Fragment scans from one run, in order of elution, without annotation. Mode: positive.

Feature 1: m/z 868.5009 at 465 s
m/z | abundance
86.0993 | 116
110.0684 | 96
129.1004 | 151
135.9762 | 96
147.0773 | 94
211.1036 | 107
229.1282 | 111
339.2347 | 103
341.2079 | 96
411.7626 | 114
601.2173 | 94
864.8283 | 93
866.5029 | 200
868.5028 | 1000

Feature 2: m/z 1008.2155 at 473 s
m/z | abundance
86.1030 | 79
86.1160 | 59
182.1372 | 93
333.1577 | 68
371.8710 | 57
387.1917 | 155
388.1921 | 59
402.1725 | 75
579.1871 | 66
622.0268 | 1000
622.7517 | 66
623.0324 | 182
853.6679 | 70
1001.6365 | 63

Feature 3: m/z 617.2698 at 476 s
m/z | abundance
107.0844 | 263
119.0518 | 298
129.1018 | 525
154.9519 | 242
175.0165 | 283
203.0468 | 318
241.9281 | 237
283.0185 | 1000
284.0189 | 288
413.9675 | 252
455.9784 | 308
498.1754 | 273
540.0100 | 843
558.0030 | 263

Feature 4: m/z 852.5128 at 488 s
m/z | abundance
115.0849 | 99
136.0755 | 135
178.1368 | 76
186.0921 | 79
217.0453 | 89
290.9655 | 77
293.0688 | 74
500.5969 | 112
503.1983 | 84
536.2986 | 115
782.4489 | 89
798.4028 | 76
850.4896 | 166
852.5097 | 1000

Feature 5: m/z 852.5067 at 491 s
m/z | abundance
104.0575 | 87
136.0807 | 82
147.0799 | 99
181.1028 | 77
185.0982 | 91
213.9370 | 127
379.6566 | 75
466.9583 | 77
509.3188 | 87
782.8889 | 106
850.3423 | 108
850.4935 | 209
850.8216 | 91
852.5120 | 1000

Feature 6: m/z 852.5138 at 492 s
m/z | abundance
142.0856 | 83
164.9235 | 67
175.0376 | 76
176.0703 | 71
185.0882 | 70
235.1142 | 80
307.1247 | 70
474.9493 | 68
547.8629 | 71
806.7228 | 88
809.3906 | 64
839.7357 | 65
850.5065 | 180
852.5146 | 1000

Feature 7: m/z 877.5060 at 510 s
m/z | abundance
85.0857 | 28
102.0571 | 25
105.1148 | 30
115.0870 | 22
129.1020 | 24
136.0713 | 22
161.0019 | 21
184.1578 | 23
277.1001 | 24
470.7853 | 22
522.8555 | 22
677.4147 | 30
692.9504 | 25
877.5062 | 1000

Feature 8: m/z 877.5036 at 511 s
m/z | abundance
136.0852 | 43
159.0864 | 49
167.0906 | 46
219.0005 | 43
261.0870 | 62
435.0027 | 60
483.2292 | 67
542.3222 | 69
558.0504 | 51
576.2471 | 44
681.6803 | 55
740.4301 | 44
769.4382 | 49
877.5019 | 1000

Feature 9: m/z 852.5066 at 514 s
m/z | abundance
112.8983 | 72
136.0179 | 74
168.9851 | 68
204.0863 | 129
249.0463 | 78
286.1390 | 83
340.2279 | 74
487.2781 | 74
513.2527 | 91
763.4494 | 100
794.7101 | 72
809.4524 | 68
813.9673 | 76
852.5070 | 1000

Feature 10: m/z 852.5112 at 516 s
m/z | abundance
101.0053 | 114
132.9948 | 88
140.9666 | 129
143.1159 | 77
261.0388 | 86
270.1145 | 80
310.1284 | 82
365.0996 | 80
411.9238 | 127
451.7827 | 114
563.3234 | 88
644.2849 | 88
850.5093 | 88
852.5131 | 1000

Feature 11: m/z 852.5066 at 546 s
m/z | abundance
116.0654 | 90
165.0485 | 85
175.1137 | 81
201.0413 | 111
203.0469 | 83
245.0523 | 81
368.8515 | 107
430.8615 | 111
489.8579 | 85
567.0911 | 83
616.0557 | 79
832.6286 | 79
842.5262 | 130
852.5117 | 1000

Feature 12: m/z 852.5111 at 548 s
m/z | abundance
115.9611 | 136
129.0959 | 102
203.0536 | 131
325.1743 | 94
336.9534 | 94
349.2727 | 107
363.2518 | 102
431.8774 | 110
563.9042 | 102
593.6794 | 134
621.1097 | 99
835.6204 | 99
837.6218 | 102
852.5099 | 1000

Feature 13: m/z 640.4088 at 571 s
m/z | abundance
125.0681 | 79
129.1004 | 58
172.0905 | 53
243.1232 | 52
252.8954 | 52
278.9401 | 51
367.9203 | 54
395.4021 | 52
464.0534 | 61
493.2788 | 51
569.4705 | 64
637.3942 | 66
638.8810 | 53
640.4127 | 1000

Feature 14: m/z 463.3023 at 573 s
m/z | abundance
80.9965 | 54
118.0947 | 59
119.0495 | 60
127.0396 | 45
156.0758 | 81
165.1072 | 57
171.0640 | 59
176.0648 | 44
188.0661 | 39
199.0910 | 66
283.0797 | 51
318.0179 | 39
377.1924 | 48
463.3023 | 1000

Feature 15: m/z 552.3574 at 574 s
m/z | abundance
118.9476 | 70
126.0729 | 66
155.0714 | 65
214.1199 | 57
227.1220 | 56
287.1445 | 53
336.2820 | 61
337.9686 | 53
377.9301 | 74
439.2595 | 60
441.0323 | 58
450.1569 | 56
465.2356 | 65
552.3567 | 1000

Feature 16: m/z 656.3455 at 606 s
m/z | abundance
85.0288 | 138
109.0279 | 218
127.0413 | 300
144.0654 | 244
162.0778 | 412
261.0368 | 390
262.2557 | 194
263.2519 | 188
280.2606 | 306
298.2776 | 256
552.5010 | 1000
553.5025 | 444
554.5047 | 209
598.1368 | 244

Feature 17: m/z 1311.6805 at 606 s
m/z | abundance
162.0760 | 117
261.0357 | 264
298.2724 | 87
552.4967 | 1000
553.5009 | 345
553.5867 | 54
554.5113 | 75
598.1369 | 151
599.1420 | 58
760.1960 | 89
1149.6318 | 122
1150.6332 | 160
1151.6295 | 53
1311.6775 | 117

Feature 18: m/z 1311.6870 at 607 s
m/z | abundance
125.0458 | 102
158.0910 | 95
261.0371 | 299
534.4926 | 113
552.4968 | 1000
553.4974 | 275
554.5108 | 115
598.1329 | 299
599.3073 | 93
636.6562 | 95
813.6151 | 98
1030.1782 | 135
1149.6349 | 188
1150.6158 | 126

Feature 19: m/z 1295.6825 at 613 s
m/z | abundance
162.0749 | 163
261.0358 | 131
262.0390 | 124
298.2713 | 84
500.8902 | 80
536.5034 | 1000
537.5007 | 452
538.5037 | 91
538.5218 | 104
598.1443 | 263
761.2009 | 121
1133.6326 | 81
1134.6320 | 117
1295.6815 | 97

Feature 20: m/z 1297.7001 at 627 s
m/z | abundance
162.0782 | 108
261.0396 | 246
288.1033 | 99
324.1268 | 129
535.5576 | 102
538.5188 | 1000
539.5206 | 421
598.1354 | 223
599.1406 | 144
760.1964 | 276
761.1928 | 91
1135.6399 | 148
1136.6567 | 113
1297.6958 | 96

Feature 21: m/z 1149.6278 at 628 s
m/z | abundance
162.0752 | 68
163.0768 | 24
261.0355 | 151
262.0403 | 35
280.2634 | 28
298.2718 | 45
437.0633 | 31
534.4899 | 48
552.4984 | 1000
552.6173 | 24
553.5005 | 355
554.5013 | 76
598.1346 | 132
1149.6296 | 158

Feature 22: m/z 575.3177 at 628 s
m/z | abundance
91.0578 | 121
93.0724 | 198
109.0303 | 175
144.0620 | 150
162.0762 | 915
163.0643 | 241
261.0369 | 722
262.0398 | 150
262.2537 | 266
280.2664 | 424
298.2712 | 410
534.4857 | 168
552.4957 | 1000
553.5037 | 613

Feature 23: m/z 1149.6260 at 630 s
m/z | abundance
162.0749 | 135
163.0812 | 26
261.0365 | 141
262.2505 | 28
298.2755 | 53
437.0746 | 33
534.4926 | 24
552.4972 | 1000
553.5005 | 360
554.5092 | 58
598.1348 | 127
599.1398 | 34
1149.6312 | 159

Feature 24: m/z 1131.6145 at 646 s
m/z | abundance
162.0771 | 450
261.0363 | 340
262.2546 | 338
263.2613 | 257
338.1115 | 157
516.4722 | 711
517.4806 | 371
534.4858 | 1000
535.4908 | 517
537.4943 | 114
598.1396 | 163
952.5308 | 216
953.5590 | 167
1131.6127 | 479

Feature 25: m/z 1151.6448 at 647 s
m/z | abundance
162.0778 | 193
261.0351 | 144
262.0393 | 57
282.2812 | 53
300.2894 | 127
554.5101 | 1000
555.5143 | 387
555.6525 | 51
556.5237 | 60
598.1395 | 161
599.1426 | 61
617.5170 | 47
620.1176 | 56
1151.6434 | 184

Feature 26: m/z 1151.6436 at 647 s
m/z | abundance
151.1538 | 54
154.0842 | 47
162.0757 | 204
261.0346 | 219
300.2872 | 74
314.2686 | 61
459.0724 | 48
554.5110 | 1000
555.5175 | 371
556.5247 | 219
598.1390 | 208
599.1434 | 93
620.1287 | 64
1151.6296 | 260

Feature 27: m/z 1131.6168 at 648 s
m/z | abundance
162.0748 | 308
245.2268 | 156
260.9777 | 171
261.0340 | 479
262.2480 | 340
516.4766 | 626
517.4894 | 218
533.5711 | 156
534.4859 | 1000
535.4860 | 821
598.1356 | 257
776.4940 | 181
952.5397 | 311
1131.6151 | 313

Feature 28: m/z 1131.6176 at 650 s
m/z | abundance
162.0757 | 263
261.0362 | 274
262.2521 | 264
516.4753 | 484
517.4798 | 187
534.4877 | 1000
535.4908 | 359
536.4912 | 96
598.1372 | 280
599.1434 | 56
776.5042 | 66
952.5418 | 111
953.5425 | 63
1131.6151 | 233

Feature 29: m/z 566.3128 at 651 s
m/z | abundance
95.0849 | 105
144.0665 | 67
162.0748 | 307
245.2258 | 101
261.0368 | 216
262.2528 | 1000
263.2547 | 274
296.2559 | 59
350.3031 | 108
498.4670 | 129
516.4765 | 385
517.4783 | 275
519.5192 | 73
534.4947 | 74

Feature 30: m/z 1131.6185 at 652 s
m/z | abundance
162.0745 | 270
261.0367 | 333
262.2527 | 351
263.2537 | 97
437.0658 | 91
516.4755 | 645
517.4803 | 319
534.4874 | 1000
535.4901 | 485
536.4906 | 167
598.1407 | 252
952.5336 | 101
953.5479 | 77
1131.6161 | 264

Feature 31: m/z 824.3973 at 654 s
m/z | abundance
84.0490 | 99
115.0423 | 125
127.0416 | 141
138.0548 | 337
144.0634 | 102
168.0650 | 228
204.0879 | 512
298.2701 | 94
366.1383 | 133
454.0088 | 101
552.4937 | 1000
553.5063 | 178
554.5113 | 108
557.0696 | 95

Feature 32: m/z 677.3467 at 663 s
m/z | abundance
138.0561 | 380
186.0761 | 205
204.0811 | 154
298.2724 | 144
337.0268 | 231
393.0873 | 200
525.1734 | 309
526.1841 | 151
552.4997 | 373
553.4931 | 181
581.2390 | 1000
582.2433 | 417
637.3040 | 624
638.3098 | 319

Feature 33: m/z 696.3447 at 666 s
m/z | abundance
90.0587 | 71
295.1054 | 63
337.0264 | 129
393.0951 | 127
394.0843 | 66
525.1715 | 257
581.2428 | 300
582.2467 | 98
583.2610 | 73
637.3033 | 189
638.3073 | 249
659.2082 | 75
659.2852 | 1000
659.8618 | 71

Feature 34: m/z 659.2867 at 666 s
m/z | abundance
96.0674 | 176
161.0800 | 105
264.2740 | 89
277.7657 | 96
284.1177 | 103
329.2420 | 105
331.2292 | 116
421.8415 | 89
449.2673 | 89
463.9548 | 103
506.1639 | 89
583.2458 | 158
583.2820 | 94
659.2856 | 1000

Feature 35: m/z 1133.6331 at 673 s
m/z | abundance
162.0769 | 335
261.0389 | 253
264.2690 | 360
397.9012 | 120
437.0708 | 141
518.4903 | 641
519.5002 | 167
520.4886 | 167
536.5021 | 1000
537.5057 | 242
538.5150 | 125
598.1402 | 268
955.5698 | 125
1133.6445 | 125

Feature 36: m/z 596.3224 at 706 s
m/z | abundance
84.0489 | 144
108.0914 | 157
126.0575 | 238
138.0544 | 1000
144.0637 | 259
168.0657 | 319
204.0863 | 157
244.2062 | 134
262.2628 | 173
280.2730 | 134
298.2732 | 463
299.2696 | 170
552.4974 | 463
553.4970 | 215

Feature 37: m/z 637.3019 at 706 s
m/z | abundance
147.1134 | 87
159.0725 | 74
176.0568 | 72
179.9938 | 85
215.1470 | 74
239.0435 | 74
241.1941 | 85
264.2772 | 83
337.0168 | 72
375.1983 | 76
393.0795 | 95
449.1539 | 198
581.2455 | 83
637.3036 | 1000

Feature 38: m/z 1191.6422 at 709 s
m/z | abundance
138.0779 | 66
139.0586 | 58
168.0611 | 69
186.0773 | 90
187.0779 | 83
204.0095 | 56
204.0897 | 280
314.2796 | 68
549.2314 | 82
552.4986 | 1000
553.5005 | 467
554.4992 | 124
555.5179 | 91
594.5563 | 58

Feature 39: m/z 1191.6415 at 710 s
m/z | abundance
126.0561 | 84
138.0522 | 202
156.0327 | 76
204.0864 | 174
280.2799 | 77
288.8799 | 86
507.7174 | 76
526.7772 | 74
534.5058 | 97
552.5010 | 1000
553.5022 | 520
688.7640 | 82
812.5080 | 95
989.5392 | 74

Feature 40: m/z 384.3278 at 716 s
m/z | abundance
105.0536 | 104
115.9632 | 124
129.0542 | 132
145.0420 | 86
150.0558 | 115
172.9602 | 104
186.8795 | 104
240.8837 | 106
267.2562 | 86
280.0070 | 88
290.8568 | 99
333.7781 | 93
344.3204 | 86
384.3260 | 1000

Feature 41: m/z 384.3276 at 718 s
m/z | abundance
75.0266 | 135
97.0443 | 98
102.0510 | 90
111.0342 | 102
161.0005 | 73
181.1025 | 76
203.0550 | 82
263.1148 | 102
273.1292 | 76
286.1859 | 78
303.7882 | 100
366.3047 | 73
382.3270 | 110
384.3297 | 1000

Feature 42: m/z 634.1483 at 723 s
m/z | abundance
223.0677 | 237
225.0611 | 423
283.0503 | 182
286.0100 | 221
287.0155 | 320
301.0519 | 569
309.3166 | 178
346.0250 | 261
357.0681 | 605
358.0685 | 332
432.0843 | 245
452.9117 | 237
618.0114 | 190
634.1517 | 1000

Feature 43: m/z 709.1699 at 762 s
m/z | abundance
165.0843 | 82
203.0516 | 116
207.0483 | 94
209.9163 | 93
223.0724 | 98
288.0088 | 82
358.0679 | 85
359.0645 | 94
361.0611 | 85
431.6958 | 89
433.0740 | 93
622.9894 | 94
707.1691 | 1000
709.1693 | 516

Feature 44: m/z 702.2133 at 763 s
m/z | abundance
223.0618 | 700
224.0642 | 295
225.0434 | 313
281.0505 | 170
285.0083 | 342
299.0622 | 434
300.0647 | 217
341.0186 | 198
355.0681 | 1000
356.0681 | 319
359.0284 | 246
371.0980 | 162
429.0909 | 212
430.0860 | 269

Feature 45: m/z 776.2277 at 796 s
m/z | abundance
223.0632 | 289
225.0432 | 167
266.9975 | 203
285.0106 | 296
299.0615 | 537
300.0557 | 235
355.0695 | 1000
356.0734 | 226
357.0705 | 233
359.0259 | 384
360.0277 | 221
371.0971 | 379
372.1071 | 167
415.0351 | 260

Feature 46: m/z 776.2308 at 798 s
m/z | abundance
223.0645 | 313
225.0430 | 176
266.9976 | 225
281.0518 | 171
282.0502 | 157
285.0081 | 243
299.0610 | 237
341.0179 | 234
355.0693 | 1000
356.0658 | 396
357.0625 | 263
359.0271 | 203
371.1039 | 359
429.0881 | 167

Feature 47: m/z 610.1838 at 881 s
m/z | abundance
149.0437 | 227
221.0843 | 527
239.0933 | 245
266.9990 | 224
281.0472 | 244
285.0108 | 258
286.0069 | 221
299.0623 | 331
300.0615 | 148
341.0208 | 152
355.0675 | 1000
356.0654 | 250
357.0687 | 247
418.9938 | 153

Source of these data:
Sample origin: Solanum tuberosum
MS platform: maXis Impact
Sample: flesh color: Red; method: C18 reversed-phase, positive polarity, maXis Impact; material: potato tuber; strain: All Red; treatment: Microwaved
Title: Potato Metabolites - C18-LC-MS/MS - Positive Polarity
